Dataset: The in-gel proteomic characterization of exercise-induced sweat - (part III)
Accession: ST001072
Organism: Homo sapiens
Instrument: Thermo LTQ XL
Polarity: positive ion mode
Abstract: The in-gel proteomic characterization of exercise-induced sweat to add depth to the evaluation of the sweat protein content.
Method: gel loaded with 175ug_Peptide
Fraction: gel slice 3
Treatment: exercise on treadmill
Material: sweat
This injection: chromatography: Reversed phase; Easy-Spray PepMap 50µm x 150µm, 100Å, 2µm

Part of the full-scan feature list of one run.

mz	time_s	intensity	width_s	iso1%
982.440	1679	1.2e4	91	92
401.240	1679	7.5e3	63	-
688.388	1679	6.9e3	36	-
530.305	1688	2.2e4	27	-
838.443	1688	2.2e4	45	-
1334.708	1688	2.1e4	27	48
524.283	1688	2.1e4	63	-
369.214	1688	2.1e4	45	-
525.279	1688	2.1e4	63	-
498.304	1688	2.0e4	36	-
1079.587	1688	2.0e4	27	45
355.235	1688	1.9e4	54	-
796.360	1688	1.9e4	45	-
480.282	1688	1.9e4	63	-
786.376	1688	1.9e4	45	-
553.310	1688	1.9e4	27	-
712.411	1688	1.9e4	36	-
1306.715	1688	1.8e4	27	-
867.433	1688	1.8e4	36	-
482.298	1688	1.8e4	45	-
612.274	1688	1.7e4	36	-
595.320	1688	1.7e4	36	-
407.205	1688	1.6e4	27	-
740.406	1688	1.6e4	27	-
506.272	1688	1.6e4	27	-
749.395	1688	1.6e4	27	-
541.310	1688	1.5e4	63	-
1205.113	1688	1.5e4	45	201
768.365	1688	1.5e4	45	-
836.432	1688	1.4e4	54	-
508.288	1688	1.4e4	36	-
409.184	1688	1.3e4	54	-
653.373	1688	1.3e4	27	-
909.480	1688	1.2e4	54	-
695.384	1688	1.2e4	36	-
610.295	1688	1.2e4	27	-
638.290	1688	1.2e4	45	-
584.352	1688	1.2e4	45	-
497.247	1688	1.2e4	63	-
757.432	1688	1.2e4	27	-
624.346	1688	1.2e4	45	-
598.368	1688	1.1e4	27	-
667.426	1688	9.8e3	27	-
395.204	1688	9.8e3	73	-
710.372	1688	9.8e3	36	-
724.364	1688	9.7e3	45	-
365.157	1688	9.4e3	82	-
1221.081	1688	9.1e3	45	-
379.210	1688	9.0e3	36	-
1022.527	1688	8.7e3	73	-
351.203	1688	8.2e3	54	-
456.246	1688	8.0e3	54	-
354.142	1688	6.9e3	54	-
679.316	1688	6.4e3	45	-
1288.642	1688	5.9e3	45	-
771.299	1697	2.0e4	45	-
986.936	1697	2.0e4	55	109
396.188	1697	1.8e4	54	-
1012.406	1697	1.6e4	27	-
357.177	1697	1.3e4	63	-
1020.890	1697	1.3e4	27	100
433.139	1697	1.3e4	45	-
587.279	1697	1.2e4	27	-
998.430	1697	1.1e4	45	78
476.246	1697	1.1e4	27	-
1107.580	1697	1.1e4	36	-
997.947	1697	9.7e3	64	-
414.199	1697	9.3e3	119	-
481.277	1697	7.7e3	45	-
588.098	1706	5.8e3	165	-
928.443	1715	1.7e4	46	33
999.417	1724	4.7e3	55	-
1609.613	1734	1.3e4	46	-
618.054	1734	3.7e3	128	-
993.415	1743	2.1e4	28	91
1275.635	1743	1.7e4	37	-
603.347	1743	1.6e4	100	-
544.208	1743	1.6e4	28	-
986.920	1743	1.5e4	37	-
1120.464	1743	1.5e4	37	63
788.278	1743	1.4e4	37	-
1404.679	1743	1.4e4	37	-
990.437	1743	1.2e4	55	-
1012.389	1743	1.1e4	37	-
1023.383	1743	1.1e4	37	-
516.314	1743	9.8e3	82	-
499.288	1743	8.8e3	74	-
1507.614	1743	8.5e3	37	-
726.347	1752	2.2e4	28	65
828.405	1752	2.2e4	37	75
430.176	1752	2.1e4	37	-
406.198	1752	2.0e4	28	-
1199.575	1752	2.0e4	28	55
513.315	1752	1.9e4	46	-
401.113	1752	1.9e4	28	-
1454.695	1752	1.9e4	28	-
1380.650	1752	1.7e4	37	-
745.821	1752	1.6e4	37	-
548.166	1752	1.6e4	28	-
530.156	1752	1.5e4	28	-
555.326	1752	1.5e4	37	-
515.319	1752	1.4e4	37	-
522.304	1752	1.3e4	28	-
443.262	1752	1.3e4	37	-
1243.564	1752	1.3e4	46	78
1060.475	1752	1.2e4	37	-
1173.560	1752	1.2e4	37	-
753.306	1752	1.2e4	37	-
391.129	1752	1.1e4	28	-
502.160	1752	9.3e3	37	-
539.330	1752	9.0e3	65	-
606.278	1752	8.8e3	46	-
767.302	1752	8.8e3	28	-
354.214	1752	6.5e3	37	-
738.828	1752	5.9e3	55	-
470.273	1752	4.6e3	55	-
360.192	1770	2.0e4	55	-
387.167	1770	9.3e3	27	-
933.464	1770	5.6e3	36	-
766.885	1770	5.3e3	36	-
962.515	1780	1.6e4	64	-
1118.517	1780	1.3e4	45	-
662.345	1780	1.2e4	36	-
361.199	1780	8.6e3	36	-
1012.439	1780	6.1e3	55	-
418.996	1780	5.6e3	202	-
759.398	1789	2.1e4	50	-
531.304	1789	1.1e4	64	-
1018.454	1789	8.1e3	36	-
982.941	1798	9.5e3	44	-
415.037	1816	3.3e3	44	-
878.438	1824	5.9e3	27	-
393.298	1824	4.8e3	101	-
376.900	1824	2.9e3	55	-
1540.624	1833	1.5e4	32	-
1437.920	1843	2.3e4	29	-
1492.609	1843	1.4e4	41	-
1443.587	1843	1.1e4	75	-
1799.241	1852	1.8e4	46	-
1836.759	1852	1.3e4	56	-
1471.130	1852	1.2e4	38	-
1837.261	1852	9.5e3	65	-
1329.536	1852	7.9e3	65	-
1127.006	1852	7.1e3	38	-
1580.661	1852	6.7e3	46	-
1330.872	1862	1.6e4	46	123
715.278	1862	5.8e3	120	-
1335.550	1862	5.4e3	64	-
1225.175	1862	4.5e3	38	-
781.354	1871	2.3e4	27	84
548.283	1871	2.2e4	36	-
788.349	1871	2.2e4	36	-
397.209	1871	2.2e4	27	-
1375.905	1871	2.1e4	36	184
351.167	1871	2.1e4	36	-
943.501	1871	2.0e4	36	-
516.209	1871	2.0e4	36	-
398.204	1871	1.9e4	75	-
427.303	1871	1.9e4	46	-
785.343	1871	1.7e4	27	85
799.341	1871	1.7e4	36	59
804.316	1871	1.6e4	46	51
770.865	1871	1.6e4	73	-
704.091	1871	1.5e4	65	-
537.246	1871	1.5e4	36	-
807.324	1871	1.4e4	46	-
489.235	1871	1.3e4	36	-
1425.261	1871	1.0e4	36	-
427.183	1871	1.0e4	64	-
368.193	1871	9.7e3	75	-
1384.234	1871	7.4e3	55	-
1424.580	1871	7.3e3	91	-
1322.877	1880	2.1e4	65	-
1736.243	1880	2.1e4	64	55
989.475	1880	1.9e4	36	-
1230.592	1880	1.7e4	37	121
499.183	1880	1.7e4	46	-
951.459	1880	1.1e4	36	-
369.214	1880	8.8e3	84	-
764.868	1880	8.2e3	46	-
1203.639	1880	8.1e3	74	-
757.878	1880	8.0e3	55	-
807.826	1880	6.4e3	55	-
732.368	1889	1.4e4	28	-
1181.518	1889	1.2e4	46	-
492.282	1889	1.1e4	46	-
409.036	1889	1.1e4	120	-
1332.208	1889	5.9e3	55	-
397.172	1926	3.8e3	46	-
389.251	1935	1.4e4	46	-
856.437	1935	7.5e3	46	-
540.315	1935	6.3e3	92	-
547.031	1944	5.9e3	37	-
685.437	1944	5.7e3	55	-
547.011	1963	8.9e3	75	-
1426.901	1972	2.1e4	47	-
1126.005	1972	1.9e4	65	103
1488.259	1972	1.7e4	47	-
1200.163	1972	1.6e4	65	-
1549.953	1972	1.5e4	66	-
1836.257	1972	1.3e4	92	133
1983.316	1972	1.3e4	66	-
1550.284	1972	1.2e4	56	-
1553.675	1982	2.2e4	37	-
1433.558	1982	2.0e4	84	-
1435.563	1982	1.9e4	28	-
1444.539	1982	1.7e4	37	-
1440.888	1982	1.7e4	47	-
1376.574	1982	1.6e4	47	-
1135.025	1982	1.6e4	47	-
454.156	1982	1.4e4	56	-
1495.582	1982	1.2e4	66	-
394.135	1982	1.1e4	56	-
1431.222	1982	9.7e3	56	155
495.183	1982	9.4e3	56	-
1755.228	1982	8.4e3	47	-
803.294	1982	8.2e3	56	-
1754.731	1982	8.1e3	95	-
1507.234	1982	7.3e3	76	-
690.246	1982	7.2e3	94	-
1443.244	1991	1.9e4	56	-
523.033	1991	1.6e4	47	-
1475.278	1991	1.6e4	37	-
1443.578	1991	1.4e4	66	-
1424.246	1991	1.2e4	75	-
1437.905	1991	9.1e3	74	-
1328.534	1991	8.8e3	37	-
1581.689	1991	8.5e3	56	-
1451.531	1991	8.0e3	47	119
1513.554	1991	6.8e3	66	-
1492.603	1991	5.8e3	133	-
958.438	2000	2.0e4	37	-
418.996	2019	6.0e3	215	-
400.985	2019	4.5e3	67	-
1648.663	2029	6.6e3	48	-
1201.588	2039	1.9e4	39	-
493.230	2039	1.5e4	29	-
592.299	2039	8.1e3	29	-
1521.793	2039	4.8e3	67	-
743.406	2048	1.5e4	39	-
1420.238	2086	1.6e4	47	-
820.293	2086	5.3e3	129	-
893.325	2086	5.0e3	94	-
386.204	2095	2.2e4	36	-
774.416	2095	2.1e4	36	50
414.199	2095	2.1e4	36	-
1144.008	2095	2.0e4	45	72
659.241	2095	1.9e4	55	-
387.167	2095	1.8e4	36	-
761.359	2095	1.8e4	54	-
1291.630	2095	1.8e4	36	-
1420.673	2095	1.7e4	64	-
576.242	2095	1.6e4	36	-
1034.528	2095	1.6e4	36	-
1547.949	2095	1.4e4	102	-
649.259	2095	1.4e4	45	-
1202.585	2095	1.4e4	27	-
930.469	2095	1.4e4	36	-
1136.521	2095	1.3e4	54	-
557.273	2095	1.3e4	36	-
389.219	2095	1.2e4	36	-
1128.039	2095	1.2e4	36	-
1647.318	2095	1.2e4	45	-
390.188	2095	1.2e4	63	-
519.220	2095	1.2e4	36	-
647.315	2095	1.1e4	45	-
384.152	2095	1.1e4	36	-
463.194	2095	1.0e4	63	-
1129.528	2095	1.0e4	45	-
1645.647	2095	1.0e4	27	-
540.206	2095	9.9e3	36	-
395.121	2095	9.3e3	45	-
503.262	2095	9.0e3	45	-
855.434	2095	5.0e3	122	-
394.136	2104	2.2e4	36	-
405.178	2104	2.0e4	45	-
579.289	2104	1.9e4	45	-
446.240	2104	1.8e4	36	-
963.527	2104	1.8e4	36	-
619.321	2104	1.7e4	36	-
861.412	2104	1.6e4	45	-
480.257	2104	1.5e4	45	-
533.247	2104	1.5e4	36	-
541.190	2104	1.4e4	45	-
860.428	2104	1.4e4	45	-
705.285	2104	1.3e4	36	-
352.126	2104	1.1e4	45	-
833.417	2104	1.1e4	54	-
369.178	2104	1.0e4	73	-
391.209	2104	9.4e3	36	-
543.242	2104	9.0e3	54	-
548.247	2104	8.8e3	36	-
372.193	2104	7.6e3	54	-
660.263	2104	7.0e3	45	-
466.169	2104	6.9e3	36	-
367.173	2104	6.8e3	64	-
402.163	2104	6.1e3	54	-
1809.730	2113	1.5e4	27	-
692.371	2113	5.9e3	54	-
1434.564	2122	1.3e4	36	-
1119.037	2122	5.2e3	82	-
560.981	2149	8.3e3	56	-
576.953	2149	7.1e3	47	-
401.945	2149	5.5e3	65	-
523.034	2159	1.5e4	65	-
850.889	2169	9.2e3	47	-
1422.886	2178	1.9e4	38	-
1416.563	2178	1.6e4	28	-
1795.720	2178	9.3e3	56	-
372.969	2178	3.2e3	47	-
358.980	2196	6.8e3	75	-
775.873	2206	5.1e3	62	-
729.331	2224	2.2e4	26	-
711.373	2224	2.1e4	35	-
1169.588	2224	2.1e4	35	89
405.177	2224	2.1e4	26	-
784.425	2224	2.0e4	54	-
753.815	2224	2.0e4	35	-
706.780	2224	1.9e4	26	-
389.219	2224	1.9e4	53	-
710.320	2224	1.8e4	35	-
380.146	2224	1.8e4	26	-
583.278	2224	1.8e4	26	-
690.345	2224	1.8e4	35	-
518.261	2224	1.7e4	45	-
1056.503	2224	1.7e4	26	-
461.272	2224	1.6e4	43	-
1044.505	2224	1.5e4	53	-
513.272	2224	1.5e4	35	-
720.809	2224	1.5e4	43	-
390.203	2224	1.4e4	35	-
744.313	2224	1.4e4	43	-
1263.642	2224	1.2e4	71	-
403.196	2224	1.1e4	80	-
430.230	2224	9.3e3	118	-
772.788	2224	8.3e3	61	-
477.998	2232	5.4e3	255	-
1783.931	2241	7.4e3	35	-
1673.790	2250	1.5e4	35	-
375.204	2250	1.2e4	54	-
691.313	2250	8.8e3	63	-
819.289	2259	6.7e3	91	-
904.946	2267	1.3e4	99	-
774.869	2267	1.2e4	36	-
651.943	2267	1.0e4	335	-
447.034	2267	5.9e3	136	-
462.026	2267	5.3e3	108	-
467.040	2276	1.6e4	236	-
420.985	2276	8.1e3	436	-
696.358	2276	7.8e3	46	-
972.507	2276	7.3e3	55	-
418.996	2276	6.0e3	217	-
508.962	2286	8.9e3	136	-
358.980	2286	6.9e3	262	-
1073.554	2286	6.0e3	46	-
482.004	2286	4.6e3	64	-
476.995	2304	1.7e4	416	-
580.014	2304	8.1e3	215	-
503.986	2304	6.1e3	73	-
553.965	2304	6.1e3	189	-
498.962	2304	4.8e3	128	-
536.931	2313	7.3e3	235	-
432.936	2313	4.7e3	55	-
1136.996	2322	1.4e4	54	-
440.991	2332	7.5e3	227	-
462.973	2332	3.3e3	73	-
634.971	2341	5.6e3	181	-
667.915	2341	4.5e3	101	-
488.251	2341	4.2e3	45	-
1109.540	2349	1.3e4	73	-
995.497	2349	1.1e4	64	-
480.009	2349	9.9e3	363	-
451.056	2349	9.9e3	253	-
657.961	2349	6.4e3	225	-
1143.596	2349	5.4e3	63	-
829.454	2367	1.5e4	28	-
772.973	2367	6.4e3	218	-
365.010	2367	4.0e3	73	-
455.046	2377	7.3e3	253	-
546.887	2377	6.8e3	208	-
465.002	2377	5.8e3	208	-
466.992	2377	3.6e3	63	-
449.029	2386	2.1e4	353	-
445.045	2386	5.9e3	226	-
363.014	2386	5.3e3	187	-
436.957	2386	4.8e3	55	-
376.991	2395	1.1e4	269	-
351.021	2395	1.0e4	344	-
474.956	2395	1.0e4	335	-
452.978	2395	6.1e3	197	-
1122.517	2404	1.1e4	60	-
1112.539	2404	1.1e4	110	-
868.947	2404	7.7e3	56	-
1133.518	2404	6.6e3	65	-
594.960	2404	4.1e3	89	-
468.043	2404	4.0e3	60	-
462.026	2404	3.8e3	79	-
1275.563	2414	1.3e4	61	-
792.907	2423	6.7e3	42	-
459.988	2432	6.8e3	197	-
